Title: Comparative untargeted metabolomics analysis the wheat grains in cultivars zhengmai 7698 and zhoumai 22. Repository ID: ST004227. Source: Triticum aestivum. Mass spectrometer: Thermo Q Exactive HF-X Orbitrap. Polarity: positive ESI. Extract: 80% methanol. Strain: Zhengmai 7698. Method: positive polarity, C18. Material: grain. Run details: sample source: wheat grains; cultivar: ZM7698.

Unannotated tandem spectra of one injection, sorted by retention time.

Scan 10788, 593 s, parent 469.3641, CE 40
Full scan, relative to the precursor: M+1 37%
213.9771:1 214.0158:1 327.7533:1 328.2531:2 437.2161:1 469.3663:100

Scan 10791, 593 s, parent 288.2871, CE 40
90.9771:41 220.9347:21 220.9599:1 256.2632:2 288.2871:100

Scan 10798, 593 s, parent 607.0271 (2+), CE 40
95.0859:4 104.1074:13 131.0017:21 149.0122:20 169.6221:7 206.6402:11 282.2787:5 295.1947:5 301.2529:6 313.2051:17 320.2261:4 325.7550:100 326.2571:30 331.2153:5 338.2365:22 412.2747:6 466.3906:51 466.8926:24

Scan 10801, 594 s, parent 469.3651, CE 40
213.9656:1 213.9939:3 214.0294:1 300.9778:1 327.7531:1 328.2522:1 469.3669:100

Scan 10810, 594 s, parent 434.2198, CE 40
55.0550:3 57.0704:2 69.0705:3 152.9468:4 170.9578:3 293.2634:10 293.7652:5 294.2648:2 299.1949:3 302.2685:10 302.7705:5 303.2693:2 304.2608:100 305.2642:10 309.2767:2 314.2770:5 322.2573:4 340.2706:4

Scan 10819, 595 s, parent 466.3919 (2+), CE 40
71.0862:7 81.0705:3 85.1017:3 95.0860:4 131.0016:19 149.0121:17 169.6220:5 206.6406:6 282.2791:4 295.1941:3 313.2055:12 313.2722:8 320.2264:5 325.7549:100 326.2568:36 331.2156:3 338.2365:16 466.3903:9

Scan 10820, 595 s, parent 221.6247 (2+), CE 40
55.0550:9 58.0658:96 67.0549:45 69.0705:13 81.0704:75 82.0735:5 83.0861:8 90.9771:66 95.0859:100 96.0808:10 96.0888:6 109.1014:56 123.1170:25 137.1328:14 138.0909:8 160.0758:6 165.1636:5 214.3116:21

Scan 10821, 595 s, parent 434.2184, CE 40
55.0551:3 57.0706:2 69.0706:2 152.9472:3 170.9582:3 215.9946:2 293.2635:10 293.7656:5 294.2649:2 302.2691:8 302.7696:5 303.2691:2 304.2610:100 305.2650:8 314.2770:3 322.2603:4 340.2713:2 419.2823:2

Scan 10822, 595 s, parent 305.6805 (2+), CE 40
55.2457:13 62.3856:26 70.0314:14 80.7324:14 118.8103:14 119.1840:17 215.9695:47 216.0050:100 216.0263:70 216.0448:23 300.9701:47 564.5921:15

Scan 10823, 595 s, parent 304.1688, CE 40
216.0205:100 300.9561:44

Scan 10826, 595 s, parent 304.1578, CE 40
213.5879:100 300.9709:25

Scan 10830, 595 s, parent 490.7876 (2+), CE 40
81.0704:14 85.0290:13 95.0860:15 98.9757:17 131.0016:13 158.9964:12 170.9963:12 313.2051:12 317.1791:16 319.1943:59 337.2046:42 349.1592:13 350.1669:88 350.2568:57 350.6682:33 350.7577:17 351.1714:13 490.7883:100

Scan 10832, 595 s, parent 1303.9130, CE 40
98.9845:4 104.1073:15 125.0000:20 184.0733:100 185.0768:1 504.3456:1 522.3554:18 782.5688:27 783.5723:2 1303.9183:11

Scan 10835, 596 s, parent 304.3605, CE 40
300.9552:100

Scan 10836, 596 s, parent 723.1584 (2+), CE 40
146.9813:5 160.6168:26 161.1191:3 169.6220:48 170.1240:6 176.6299:4 178.6274:15 179.1295:2 184.0741:4 185.6353:2 300.9777:5 301.2526:100 301.7543:27 441.8884:72 442.3899:30 442.8894:2 599.5031:5 709.4651:2

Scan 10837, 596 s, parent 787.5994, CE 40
60.0815:4 71.0736:2 86.0969:21 87.1002:4 98.9845:2 104.1072:1 124.9999:19 126.0033:1 184.0732:100 185.0769:16 186.0779:5 300.9665:1 787.6016:3

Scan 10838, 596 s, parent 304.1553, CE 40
215.9974:100 216.0329:69

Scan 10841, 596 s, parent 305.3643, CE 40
215.9785:100 216.0120:42 216.0408:24 246.2931:19 300.9709:47

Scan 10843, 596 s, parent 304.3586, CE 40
213.6307:100 300.9649:29

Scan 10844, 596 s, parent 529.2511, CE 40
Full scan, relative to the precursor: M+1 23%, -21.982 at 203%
124.9376:12 142.9482:1 180.9636:1 198.9743:96 216.9853:2 300.9553:2 437.2039:100 438.2072:3 461.2045:3 511.2428:3 529.2512:89

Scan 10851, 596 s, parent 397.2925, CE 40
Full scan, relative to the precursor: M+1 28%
84.9603:4 215.8385:1 215.8620:1 300.9659:1 318.2130:1 320.2262:3 336.2216:2 338.2368:8 366.2318:10 397.2923:100

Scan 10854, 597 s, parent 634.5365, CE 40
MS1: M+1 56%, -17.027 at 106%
90.9772:23 158.9640:6 226.9521:26 251.1521:4 300.9604:33 304.2620:30 324.2582:11 325.2611:10 342.2697:6 352.2529:13 353.2651:100 354.2681:4 362.9268:8 370.2664:13 371.2621:7

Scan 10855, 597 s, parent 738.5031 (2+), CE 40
109.1012:3 120.9662:62 164.0083:11 221.6536:3 300.9585:6 306.2787:21 313.2732:38 328.2618:8 402.2372:3 426.2375:92 427.2406:6 433.2322:73 433.2998:3 434.2342:4 457.2298:4 597.4868:8 695.4643:10 738.5031:100

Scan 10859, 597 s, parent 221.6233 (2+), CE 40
55.0548:6 58.0658:100 67.0549:38 69.0704:11 79.0546:6 81.0704:67 83.0859:6 90.9771:80 95.0859:72 96.0809:7 109.1014:46 123.1170:20 137.1324:9 138.0911:9 148.0754:6 151.1481:5 160.0757:8 300.9701:11

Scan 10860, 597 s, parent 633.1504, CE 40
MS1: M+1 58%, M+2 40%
300.9724:6 305.2520:2 320.2428:3 321.2466:8 322.2607:12 323.2614:19 324.2578:8 340.2705:8 341.2720:13 342.2687:7 350.2537:14 351.2563:25 352.2529:13 368.2651:8 369.2673:16 370.2629:9 384.2806:2 633.1503:100

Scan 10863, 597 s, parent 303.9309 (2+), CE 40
215.9953:100 216.0373:88

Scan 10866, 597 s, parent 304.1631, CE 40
215.9981:100 216.0344:84 300.9524:56

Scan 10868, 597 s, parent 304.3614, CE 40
213.5883:100

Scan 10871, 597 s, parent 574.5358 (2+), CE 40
81.0704:11 95.0859:11 170.6386:7 214.0229:8 293.2637:54 293.7650:19 302.2688:95 302.7704:27 309.2766:12 311.2743:18 322.2589:28 340.2693:11 433.8994:100 434.4009:53 434.9009:7 442.9047:23 443.4057:12 574.5367:61

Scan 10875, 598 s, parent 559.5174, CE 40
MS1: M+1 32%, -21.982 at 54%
559.1381:1 559.3138:1 559.5169:100 559.7228:1

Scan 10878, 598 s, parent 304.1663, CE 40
215.7512:100 300.9618:46

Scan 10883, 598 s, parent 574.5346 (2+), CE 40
81.0704:12 95.0860:12 293.2639:49 293.7650:16 302.2691:84 302.7708:29 309.2766:12 311.2742:17 311.7759:6 322.2591:26 340.2700:14 433.8996:100 434.4010:45 442.9049:22 443.4064:13 449.9142:7 454.4131:7 574.5370:66

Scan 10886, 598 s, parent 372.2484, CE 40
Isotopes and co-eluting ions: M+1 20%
73.0475:3 90.9771:100 91.0576:1 300.9626:5 304.2197:1 304.2609:41 305.2650:3

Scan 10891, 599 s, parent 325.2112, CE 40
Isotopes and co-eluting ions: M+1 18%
216.0030:1 216.0229:1 216.0434:1 325.2112:100

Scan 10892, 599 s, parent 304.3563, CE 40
216.0078:100 216.0325:38 300.9716:43

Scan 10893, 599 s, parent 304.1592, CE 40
300.9641:100

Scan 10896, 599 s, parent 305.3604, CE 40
53.9465:25 215.9519:33 215.9836:100 216.0291:48 300.9592:48

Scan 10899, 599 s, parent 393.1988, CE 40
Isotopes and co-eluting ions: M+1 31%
90.9771:6 300.9637:2 325.2109:100 326.2145:12

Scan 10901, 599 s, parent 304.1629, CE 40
217.0535:44 217.0795:100 300.9754:32

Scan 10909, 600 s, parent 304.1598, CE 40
216.0168:100 300.9598:34

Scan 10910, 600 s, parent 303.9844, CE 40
214.8368:36 214.8626:100 300.9692:35

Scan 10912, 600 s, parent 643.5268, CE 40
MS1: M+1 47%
115.9972:1 202.1443:1 214.0265:5 214.0524:11 270.1706:1 300.9665:4 330.2797:1 341.1867:4 385.6656:1 460.5541:1 643.5276:100

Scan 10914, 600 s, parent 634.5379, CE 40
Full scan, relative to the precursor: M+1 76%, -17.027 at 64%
60.9092:15 86.9657:18 90.9771:22 300.9145:25 300.9717:57 304.2605:24 321.2256:18 340.2357:18 352.2517:23 353.2642:100 623.3601:22

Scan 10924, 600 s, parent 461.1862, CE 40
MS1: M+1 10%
90.9771:14 158.9640:1 325.2110:100 326.2145:8 393.1984:6

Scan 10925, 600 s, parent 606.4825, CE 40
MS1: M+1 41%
50.0308:2 104.1076:4 136.1257:3 182.0636:3 228.1969:2 300.9424:5 300.9815:5 307.8620:2 313.7652:2 325.2112:100 325.7544:7 326.2152:7 342.2004:3 439.2010:3

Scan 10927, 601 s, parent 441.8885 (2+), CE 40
160.6167:17 161.1186:2 169.6219:48 170.1236:8 176.6298:6 177.1318:1 178.6273:17 179.1289:2 181.1302:2 185.6350:2 187.6325:2 216.8706:2 301.2523:100 301.7542:33 302.2551:3 321.7663:2 338.2365:2 441.8882:10

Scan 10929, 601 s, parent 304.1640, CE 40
215.9976:100 216.0330:80 300.9794:41

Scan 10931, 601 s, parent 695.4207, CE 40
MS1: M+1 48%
90.9772:2 216.0080:1 300.9518:1 325.2112:100 326.2149:4 393.1988:4 627.4332:15 628.4355:1

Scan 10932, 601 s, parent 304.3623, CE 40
213.6190:100 300.9554:24

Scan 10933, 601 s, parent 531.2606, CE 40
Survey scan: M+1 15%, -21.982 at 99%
59.0265:3 59.0303:2 213.7569:1 300.9698:1 515.2304:2 516.2333:1 531.2606:100

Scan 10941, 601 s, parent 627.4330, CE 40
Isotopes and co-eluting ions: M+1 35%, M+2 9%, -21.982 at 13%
216.0432:1 216.0697:2 325.2109:100 326.2141:3 627.4410:8

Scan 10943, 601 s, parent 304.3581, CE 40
62.5104:48 300.9489:100 300.9904:36

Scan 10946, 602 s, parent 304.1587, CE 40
217.9105:100 217.9339:42 300.9638:38

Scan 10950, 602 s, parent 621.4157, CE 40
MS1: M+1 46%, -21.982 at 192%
69.0431:2 69.0478:2 215.2347:1 215.2568:3 300.9373:1 300.9784:1 621.4128:100

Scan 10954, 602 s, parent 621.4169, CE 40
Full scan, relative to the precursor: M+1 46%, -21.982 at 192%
69.0430:2 69.0478:2 216.0024:1 216.0222:1 216.0421:1 300.9477:1 621.4127:100

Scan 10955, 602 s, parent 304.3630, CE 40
214.2630:100 214.2893:95 300.9773:39

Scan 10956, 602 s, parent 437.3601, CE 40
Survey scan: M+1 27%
80.9482:1 95.0854:1 135.0027:7 156.9539:1 214.2308:1 214.2592:4 300.9554:2 303.1167:1 319.1926:1 325.2073:1 337.2023:1 437.3607:100

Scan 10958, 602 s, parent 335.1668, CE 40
67.0536:2 72.9365:2 77.0076:2 81.0690:2 95.0844:2 113.0070:2 126.9823:1 131.0191:4 165.9711:1 281.0975:1 283.1141:2 303.2169:41 304.2192:3 321.2273:100 322.2300:7 331.1353:3 333.1511:6 335.1671:40

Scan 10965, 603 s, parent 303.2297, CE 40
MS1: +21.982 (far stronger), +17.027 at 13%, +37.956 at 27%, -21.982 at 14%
55.9898:26 58.9983:23 63.9868:22 76.0616:99 76.0674:100 113.0081:34 131.0192:37 217.8095:31 300.9755:74

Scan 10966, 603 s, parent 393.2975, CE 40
90.9771:5 300.9801:1 325.2110:100 326.2148:12 393.2970:19

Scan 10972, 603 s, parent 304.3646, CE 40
83.9529:8 94.0595:8 200.2076:8 214.7603:14 214.7853:100 300.9486:28

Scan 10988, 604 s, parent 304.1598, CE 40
172.8576:10 197.9245:10 214.8290:100 214.8550:49 300.9477:24 300.9859:17

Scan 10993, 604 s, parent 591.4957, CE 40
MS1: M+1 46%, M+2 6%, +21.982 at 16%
90.9773:2 300.9741:1 325.2120:1 455.1699:1 523.1588:3 524.1600:1 591.4963:100

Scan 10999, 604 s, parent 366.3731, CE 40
56.9655:9 69.0705:3 83.0861:3 84.9602:53 96.9838:3 102.9705:3 109.9915:3 128.0021:3 318.2108:7 320.2264:25 321.2285:9 335.1660:3 336.2210:13 338.2365:100 339.2399:13 349.3460:3 352.2528:3 366.3726:13

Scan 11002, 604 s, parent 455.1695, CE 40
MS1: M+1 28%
90.9771:100 124.9366:3 142.9473:1 175.9173:1 193.1974:1 214.0772:2 214.1136:7 214.1515:2 214.1882:1 214.2173:1 300.9386:1 300.9832:1 325.2112:66 326.2111:5 387.1815:65 388.1811:4 437.2043:8 455.1645:59

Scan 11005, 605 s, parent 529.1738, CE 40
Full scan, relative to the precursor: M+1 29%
57.0708:1 67.0548:1 81.0700:2 90.9771:19 124.9371:5 158.9641:3 198.9744:36 226.9521:4 300.9499:4 300.9878:2 325.1658:3 325.2113:100 325.2458:2 326.2140:4 393.1987:23 437.2041:39 461.1865:24 511.2447:2

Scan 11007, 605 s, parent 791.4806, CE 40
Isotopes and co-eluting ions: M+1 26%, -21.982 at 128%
86.0966:2 87.9383:1 87.9442:1 124.9378:9 142.9477:2 176.9928:5 184.0739:6 185.0772:2 198.9743:100 216.9848:5 300.9795:3 301.2110:2 325.2102:3 337.2746:1 437.2021:2 461.2046:4 535.2446:1 791.4789:49

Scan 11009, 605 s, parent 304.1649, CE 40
115.8996:10 216.0179:100 300.9518:27

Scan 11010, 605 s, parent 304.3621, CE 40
62.4562:10 172.0568:5 213.3441:100 300.9514:21

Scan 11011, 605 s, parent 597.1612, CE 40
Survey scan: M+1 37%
67.0548:2 81.0705:2 90.9771:29 109.1011:2 158.9641:10 198.9746:3 217.8991:5 217.9238:3 226.9515:12 300.9680:2 325.1655:2 325.2113:100 325.2432:2 326.2140:4 393.1986:25 437.2014:2 461.1857:33 529.2520:3

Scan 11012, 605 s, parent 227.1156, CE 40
90.9770:100 158.9641:17

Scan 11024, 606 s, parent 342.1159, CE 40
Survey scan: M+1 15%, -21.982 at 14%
90.9770:1 181.0500:1 232.0730:1 283.2627:1 342.1160:100

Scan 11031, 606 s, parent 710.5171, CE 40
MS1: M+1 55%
78.9428:3 78.9484:2 300.9504:2 304.0437:1 484.3249:3 710.5180:100

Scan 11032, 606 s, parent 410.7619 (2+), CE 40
71.0736:7 81.0704:11 86.0969:47 95.0859:8 125.0000:19 163.0154:20 214.0359:11 317.1791:15 319.1943:100 320.1979:15 321.2091:10 337.2054:74 338.2076:11 339.2206:13 351.2213:9 502.3290:80 503.3324:18 504.3441:16
